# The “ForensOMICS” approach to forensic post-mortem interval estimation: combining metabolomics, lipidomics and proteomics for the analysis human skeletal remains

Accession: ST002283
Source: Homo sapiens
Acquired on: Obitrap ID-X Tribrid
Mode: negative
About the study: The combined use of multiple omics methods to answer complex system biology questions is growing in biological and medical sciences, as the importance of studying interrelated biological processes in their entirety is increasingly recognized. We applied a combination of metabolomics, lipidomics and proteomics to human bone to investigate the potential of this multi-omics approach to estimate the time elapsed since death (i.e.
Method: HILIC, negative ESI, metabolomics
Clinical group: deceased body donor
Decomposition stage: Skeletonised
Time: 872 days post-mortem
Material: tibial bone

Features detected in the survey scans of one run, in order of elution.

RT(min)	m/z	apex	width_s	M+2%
1.99	543.160	1.5e5	7	-
1.99	373.201	7.5e4	9	-
1.99	452.276	5.3e4	5	-
1.99	679.404	4.8e4	5	-
1.99	497.026	4.5e4	9	-
2.00	475.173	1.9e5	7	-
2.00	671.472	1.7e5	6	20
2.00	611.147	8.5e4	6	-
2.00	429.299	6.9e4	10	-
2.00	591.460	6.0e4	16	-
2.00	679.134	5.7e4	7	-
2.00	524.249	5.3e4	5	-
2.01	367.229	2.3e5	7	10
2.01	417.209	1.1e5	6	-
2.01	405.226	7.6e4	8	-
2.01	521.081	7.1e4	5	-
2.01	785.558	6.7e4	6	-
2.01	637.488	6.6e4	7	-
2.01	389.253	5.1e4	10	-
2.01	439.268	5.1e4	10	-
2.01	645.511	4.6e4	7	-
2.01	637.448	4.2e4	5	-
2.01	701.386	4.2e4	5	-
2.02	638.335	5.6e4	7	-
2.02	883.572	4.7e4	45	-
2.03	433.216	1.3e5	15	-
2.03	510.982	5.8e4	6	-
2.03	585.096	5.6e4	5	-
2.03	909.210	5.3e4	4	-
2.03	485.067	4.6e4	5	-
2.03	478.292	4.2e4	5	-
2.04	425.255	1.1e5	5	22
2.04	413.252	9.2e4	8	-
2.04	388.251	8.9e4	5	-
2.04	753.476	4.9e4	29	-
2.05	712.469	8.9e4	19	-
2.06	381.245	2.1e5	6	-
2.06	723.466	1.6e5	27	-
2.06	632.000	1.2e5	6	-
2.06	604.980	6.8e4	5	-
2.06	771.529	6.3e4	6	-
2.06	603.008	4.3e4	8	-
2.07	353.214	1.5e5	12	-
2.07	867.253	9.1e4	5	-
2.07	749.481	8.2e4	23	-
2.07	728.986	7.0e4	6	-
2.07	865.238	6.8e4	6	-
2.07	569.476	6.7e4	5	-
2.07	469.282	6.6e4	5	-
2.07	759.486	6.4e4	9	-
2.07	567.461	6.0e4	6	-
2.07	841.238	5.5e4	5	-
2.07	513.306	5.2e4	7	-
2.07	651.503	5.1e4	11	-
2.07	423.250	4.5e4	7	-
2.07	658.330	4.3e4	5	-
2.08	421.315	8.5e4	6	-
2.08	805.553	8.5e4	5	-
2.08	463.341	7.5e4	6	-
2.08	601.485	7.3e4	7	-
2.08	682.996	5.8e4	5	-
2.08	355.284	5.0e4	17	-
2.08	579.008	4.8e4	5	-
2.08	456.277	4.2e4	7	-
2.08	407.201	4.2e4	6	-
2.09	529.372	2.5e5	12	-
2.09	1066.993	1.7e5	7	-
2.09	431.315	1.1e5	7	-
2.09	642.004	9.8e4	5	-
2.09	741.587	9.8e4	9	-
2.09	603.500	9.5e4	7	-
2.09	506.287	6.7e4	6	-
2.09	570.367	5.0e4	11	-
2.09	717.586	4.9e4	7	-
2.09	719.435	4.4e4	8	-
2.10	482.292	1.4e5	7	-
2.10	758.470	5.0e4	23	-
2.10	569.191	4.5e4	15	-
2.11	627.500	2.4e5	9	-
2.11	509.287	1.4e5	6	-
2.11	739.460	9.7e4	19	-
2.11	441.283	5.2e4	10	-
2.11	364.222	5.0e4	4	-
2.11	554.332	4.2e4	13	-
2.12	741.476	1.4e5	23	-
2.12	737.482	1.2e5	21	-
2.12	596.379	1.2e5	8	-
2.12	407.255	7.9e4	6	-
2.12	543.351	5.1e4	12	-
2.13	711.466	2.0e5	20	-
2.13	743.601	1.4e5	8	-
2.13	395.261	9.4e4	7	-
2.13	593.476	9.3e4	12	-
2.13	480.276	9.0e4	9	-
2.13	701.555	8.8e4	8	-
2.13	595.492	8.5e4	10	-
2.13	594.363	7.5e4	9	-
2.13	699.540	7.4e4	10	-
2.13	585.362	6.4e4	13	-
2.13	742.589	6.1e4	10	-
2.14	569.367	8.9e4	13	-
2.14	757.471	7.9e4	12	-
2.14	527.357	7.4e4	22	-
2.14	501.204	5.8e4	15	-
2.14	933.245	4.6e4	5	-
2.14	768.493	4.5e4	26	-
2.15	391.224	5.7e4	5	-
2.15	703.443	4.8e4	9	-
2.16	616.985	2.5e5	7	-
2.16	553.372	1.8e5	12	-
2.16	559.383	1.0e5	7	-
2.16	467.300	5.9e4	8	-
2.16	511.325	5.8e4	10	-
2.16	512.297	5.3e4	6	-
2.16	439.304	4.3e4	8	-
2.17	579.388	2.3e5	9	-
2.17	459.292	1.8e5	6	-
2.17	585.398	1.1e5	9	-
2.17	659.115	6.7e4	6	-
2.17	595.383	6.0e4	11	-
2.17	369.263	5.6e4	7	-
2.17	515.357	5.0e4	13	-
2.17	697.991	4.9e4	6	-
2.17	477.320	4.2e4	14	-
2.17	680.017	4.2e4	5	-
2.18	665.006	2.7e5	5	-
2.18	538.313	1.9e5	7	-
2.18	571.383	1.7e5	11	-
2.18	662.991	1.6e5	6	-
2.18	588.328	1.0e5	7	-
2.18	415.316	9.1e4	5	-
2.18	649.011	8.5e4	5	-
2.18	483.295	8.0e4	11	-
2.18	583.383	5.9e4	10	-
2.18	421.046	5.3e4	7	-
2.18	765.476	4.6e4	21	-
2.19	583.117	7.4e4	3	-
2.19	767.492	6.5e4	32	-
2.19	740.461	5.9e4	19	-
2.19	598.400	5.1e4	16	-
2.19	794.978	4.3e4	6	-
2.20	373.043	2.1e5	8	19
2.20	420.049	8.3e4	8	-
2.20	449.324	5.3e4	7	-
2.21	447.310	1.4e5	6	-
2.21	745.506	1.2e5	9	-
2.21	613.393	7.3e4	11	-
2.21	721.451	7.1e4	14	-
2.21	500.277	6.6e4	6	-
2.21	660.116	4.5e4	6	-
2.21	762.500	4.3e4	6	-
2.22	465.320	1.8e5	7	-
2.22	597.398	1.3e5	10	-
2.22	795.523	5.8e4	30	-
2.23	541.372	2.5e5	9	-
2.23	769.507	5.9e4	9	-
2.23	760.485	5.8e4	9	-
2.23	763.498	4.8e4	17	-
2.23	726.385	4.4e4	27	-
2.23	624.991	4.4e4	3	-
2.24	751.497	1.5e5	18	-
2.24	693.456	1.4e5	16	-
2.24	511.362	1.3e5	5	-
2.24	559.344	8.6e4	28	-
2.24	746.507	8.5e4	10	-
2.24	627.409	8.2e4	10	-
2.24	755.492	7.6e4	16	-
2.24	395.242	6.6e4	5	-
2.24	717.468	6.5e4	13	-
2.24	587.377	6.5e4	14	-
2.24	599.413	6.5e4	10	-
2.24	747.467	6.4e4	6	-
2.24	797.501	6.3e4	14	-
2.24	369.084	5.8e4	119	-
2.24	843.488	5.5e4	6	-
2.24	671.526	5.5e4	5	-
2.24	638.389	4.3e4	5	-
2.24	730.998	2.4e5	6	-
2.24	429.284	1.3e5	6	-
2.24	411.310	1.2e5	7	-
2.24	394.294	1.0e5	5	-
2.24	744.492	9.9e4	16	-
2.24	685.451	9.0e4	19	-
2.24	354.300	7.0e4	6	-
2.24	783.522	5.6e4	17	-
2.25	715.003	2.7e5	6	-
2.25	357.299	1.3e5	9	-
2.25	483.330	1.3e5	10	-
2.25	743.491	1.3e5	18	-
2.25	666.982	1.1e5	6	-
2.25	495.330	1.0e5	13	-
2.25	402.299	7.3e4	5	-
2.25	476.276	7.3e4	6	-
2.25	839.548	7.1e4	10	-
2.25	407.241	7.0e4	7	-
2.25	639.409	6.3e4	15	-
2.25	712.987	5.8e4	7	-
2.25	796.525	4.2e4	14	-
2.26	543.388	1.1e5	7	-
2.26	421.297	9.2e4	51	-
2.26	526.313	6.7e4	5	-
2.26	841.473	5.3e4	12	-
2.26	781.507	5.1e4	31	-
2.26	866.566	4.9e4	20	-
2.26	1051.688	4.5e4	12	-
2.26	609.471	4.4e4	27	-
2.27	599.318	1.9e5	6	-
2.27	509.333	6.2e4	4	-
2.27	570.406	6.1e4	9	-
2.28	455.299	1.8e5	6	-
2.28	879.578	8.3e4	26	-
2.28	694.458	6.8e4	14	-
2.28	455.248	6.3e4	51	-
2.28	809.538	5.5e4	31	-
2.29	471.331	2.7e5	6	-
2.29	428.315	1.4e5	5	-
2.29	719.476	7.4e4	10	-
2.29	380.315	7.0e4	5	-
2.29	659.563	5.6e4	5	-
2.29	835.553	5.6e4	44	-
2.29	576.364	4.9e4	5	-
2.29	766.512	4.9e4	20	-
2.30	569.403	2.0e5	9	-
2.30	881.595	1.7e5	10	-
2.30	641.424	1.5e5	6	-
2.30	855.579	7.7e4	11	-
2.30	853.563	7.1e4	13	-
2.30	885.587	4.9e4	27	-
2.30	896.575	4.5e4	31	-
2.31	443.299	2.3e5	6	-
2.31	667.440	1.7e5	20	-
2.31	713.480	1.3e5	22	-
2.31	866.604	1.2e5	21	-
2.31	871.610	1.0e5	10	-
2.31	740.499	7.1e4	23	-
2.31	735.467	5.5e4	32	-
2.32	437.325	1.5e5	6	-
2.32	508.302	1.3e5	6	-
2.32	898.631	6.7e4	11	-
2.32	653.425	6.6e4	17	-
2.32	453.320	5.7e4	9	-
2.32	522.318	5.5e4	5	-
2.32	484.308	5.1e4	6	-
2.32	906.597	5.0e4	20	-
2.32	517.298	4.8e4	13	-
2.32	412.121	4.6e4	24	-
2.32	827.548	4.4e4	13	-
2.33	867.578	1.2e5	24	-
2.33	907.611	1.1e5	21	-
2.33	923.606	5.8e4	25	-
2.33	353.304	5.2e4	7	-
2.34	865.601	2.4e5	22	-
2.34	849.569	1.7e5	23	-
2.34	891.616	1.6e5	10	-
2.34	507.119	1.3e5	5	-
2.34	631.531	8.1e4	6	-
2.34	857.594	5.7e4	10	-
2.34	455.264	5.4e4	6	-
2.34	777.513	5.3e4	27	-
2.34	524.297	5.3e4	9	-
2.34	772.374	5.3e4	14	-
2.34	856.583	5.1e4	20	-
2.35	883.610	1.5e5	15	-
2.35	897.627	1.0e5	10	-
2.35	509.348	9.9e4	10	-
2.35	733.487	9.0e4	9	-
2.35	368.315	6.6e4	6	-
2.35	499.353	6.0e4	5	-
2.36	869.595	1.3e5	14	-
2.36	895.611	8.7e4	13	-
2.36	780.994	5.7e4	6	-
2.37	841.601	2.1e5	8	-
2.37	391.250	2.0e5	5	-
2.37	739.497	1.2e5	23	-
2.37	441.320	9.9e4	7	-
2.37	445.258	9.8e4	38	-
2.37	850.572	9.2e4	23	-
2.37	1049.002	7.7e4	6	-
2.37	910.630	6.6e4	10	-
2.37	437.347	5.3e4	6	-
2.37	997.678	4.9e4	10	-
2.37	817.543	4.5e4	19	-
2.38	467.336	2.4e5	8	-
2.38	839.585	1.3e5	31	-
2.38	455.336	7.9e4	6	-
2.38	921.589	5.1e4	26	-
2.38	900.609	5.0e4	19	-
2.38	885.624	4.9e4	8	-
2.39	653.403	1.2e5	5	-
2.39	457.315	7.4e4	7	-
2.39	890.603	5.6e4	10	-
2.40	691.395	1.1e5	6	-
2.40	812.277	8.6e4	6	-
2.40	870.599	8.1e4	11	-
2.40	640.447	5.4e4	9	-
2.40	735.132	5.2e4	5	-
2.40	880.265	5.0e4	6	-
2.41	744.290	1.8e5	6	-
2.41	655.418	1.5e5	6	-
2.41	592.291	1.2e5	6	-
2.41	670.286	1.1e5	6	-
2.41	394.331	1.0e5	5	-
2.41	660.280	6.7e4	6	-
2.41	657.136	5.7e4	5	-
2.41	598.287	5.4e4	7	-
2.41	911.641	4.4e4	13	-
2.42	480.307	1.9e5	5	-
2.42	721.487	1.8e5	13	-
2.42	1035.659	1.7e5	4	27
2.42	868.620	1.6e5	16	-
2.42	909.626	1.2e5	16	-
2.42	530.300	1.1e5	7	-
2.42	840.588	9.1e4	33	-
2.42	738.273	8.4e4	6	-
2.42	1103.645	7.2e4	4	-
2.42	691.438	7.0e4	8	-
2.42	925.622	6.5e4	21	-
2.42	806.260	6.0e4	7	-
2.42	733.134	5.6e4	6	-
2.42	734.262	5.2e4	4	-
2.42	682.259	4.9e4	7	-
2.42	874.247	4.9e4	5	-
2.42	666.274	4.8e4	5	-
2.42	387.095	4.6e4	3	-
2.42	734.134	4.5e4	4	-
2.42	425.325	4.5e4	13	-
2.42	887.586	4.2e4	13	-
2.43	741.512	8.2e4	9	-
2.43	899.605	7.4e4	16	-
2.43	717.456	6.3e4	11	-
2.43	750.247	4.9e4	5	-
2.43	532.297	4.7e4	4	-
2.44	879.616	2.3e5	9	-
2.44	767.528	1.1e5	12	-
2.44	379.320	7.8e4	5	-
2.44	798.542	4.2e4	23	-
2.45	419.255	1.3e5	5	-
2.45	722.488	1.0e5	15	-
2.45	361.273	8.6e4	11	-
2.45	1061.675	6.5e4	5	-
2.45	705.455	6.4e4	24	-
2.45	557.318	5.4e4	6	-
2.47	452.276	1.7e5	5	-
2.47	855.615	1.3e5	9	-
2.47	749.591	1.1e5	5	-
2.47	631.440	9.1e4	7	-
2.47	707.544	6.9e4	5	-
2.47	747.504	5.1e4	19	-
2.47	602.368	4.5e4	4	-
2.48	635.505	2.4e5	5	-
2.48	471.331	2.2e5	6	-
2.48	783.559	2.0e5	6	-
2.48	493.068	1.4e5	9	27
2.48	702.319	1.1e5	7	-
2.48	488.282	8.5e4	5	-
2.48	637.430	7.6e4	11	-
2.48	479.296	6.1e4	8	-
2.48	838.572	5.9e4	34	-
2.48	765.512	5.8e4	25	-
2.48	1023.694	5.5e4	20	-
2.48	371.219	4.9e4	3	-
2.49	416.282	1.3e5	37	-
2.49	824.557	8.6e4	18	-
2.49	799.554	7.5e4	9	-
2.49	770.306	6.4e4	8	-
2.49	609.398	4.5e4	16	-
2.49	618.307	4.3e4	4	-
2.50	668.473	1.3e5	5	-
2.51	893.632	2.2e5	12	-
2.51	478.292	1.8e5	8	-
2.51	881.632	1.4e5	8	-
2.51	353.141	1.3e5	4	-
2.51	625.429	1.2e5	7	-
2.51	469.351	1.1e5	17	-
2.51	537.378	9.1e4	10	-
2.51	422.326	7.7e4	7	-
2.51	736.504	6.7e4	16	-
2.51	897.589	6.7e4	26	-
2.51	754.514	6.5e4	19	-
2.51	407.315	6.1e4	12	-
2.51	439.304	5.9e4	5	-
2.51	673.448	5.2e4	16	-
2.51	794.585	4.9e4	16	-
2.51	748.502	4.7e4	12	-
2.51	755.528	1.5e5	7	-
2.51	694.488	1.1e5	6	-
2.51	724.504	9.2e4	12	-
2.51	592.360	6.5e4	6	-
2.51	557.404	5.2e4	8	-
2.51	658.459	4.6e4	9	-
2.51	771.523	4.6e4	8	-
2.51	553.334	4.6e4	5	-
2.51	663.446	4.6e4	9	-
2.52	821.538	5.1e4	23	-
2.52	878.564	4.2e4	10	-
2.54	698.488	1.2e5	11	-
2.54	847.552	5.1e4	13	-
2.54	750.518	4.7e4	41	-
2.54	413.325	2.4e5	6	-
2.54	553.034	6.8e4	5	-
